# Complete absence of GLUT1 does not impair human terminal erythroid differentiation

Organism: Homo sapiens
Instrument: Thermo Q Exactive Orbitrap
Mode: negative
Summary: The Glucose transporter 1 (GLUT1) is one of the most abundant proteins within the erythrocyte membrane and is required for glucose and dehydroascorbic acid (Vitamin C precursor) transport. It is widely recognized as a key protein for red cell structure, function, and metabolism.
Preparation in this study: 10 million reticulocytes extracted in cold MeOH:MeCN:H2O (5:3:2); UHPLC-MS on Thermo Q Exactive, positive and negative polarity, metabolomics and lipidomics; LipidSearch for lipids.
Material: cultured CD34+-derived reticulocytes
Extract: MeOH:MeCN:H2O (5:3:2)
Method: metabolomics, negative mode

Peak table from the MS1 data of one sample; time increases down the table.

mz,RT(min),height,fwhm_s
522.083,0.05,1.7e3,13
78.957,0.06,4.1e3,4
111.018,0.06,3.2e3,3
377.004,0.07,2.0e3,11
162.967,0.08,6.0e3,8
118.925,0.08,3.6e3,4
324.914,0.10,1.9e3,22
147.019,0.10,1.3e3,3
684.173,0.14,1.3e3,7
151.888,0.15,1.4e3,5
121.028,0.16,2.5e4,12
134.972,0.16,6.2e3,4
118.925,0.16,5.2e3,5
78.957,0.16,4.8e3,11
82.039,0.16,2.1e3,22
213.055,0.16,1.8e3,4
165.018,0.16,1.6e3,12
239.077,0.17,2.1e3,19
351.203,0.17,1.5e3,10
113.059,0.17,1.4e3,4
127.038,0.17,1.4e3,10
210.848,0.18,1.4e3,9
93.000,0.19,1.8e3,20
115.002,0.19,1.7e3,7
241.181,0.19,1.5e3,15
142.948,0.19,1.5e3,6
137.023,0.20,3.3e3,5
118.931,0.20,1.5e3,11
272.901,0.20,1.3e3,10
150.888,0.20,6.6e3,5
145.049,0.20,1.9e3,17
125.034,0.20,1.7e3,6
264.856,0.20,1.4e3,2
171.065,0.20,1.3e3,7
122.023,0.21,4.9e3,10
127.039,0.21,1.3e3,5
83.049,0.21,1.3e3,10
240.064,0.22,1.8e3,4
191.107,0.22,1.4e3,12
173.956,0.22,1.3e3,7
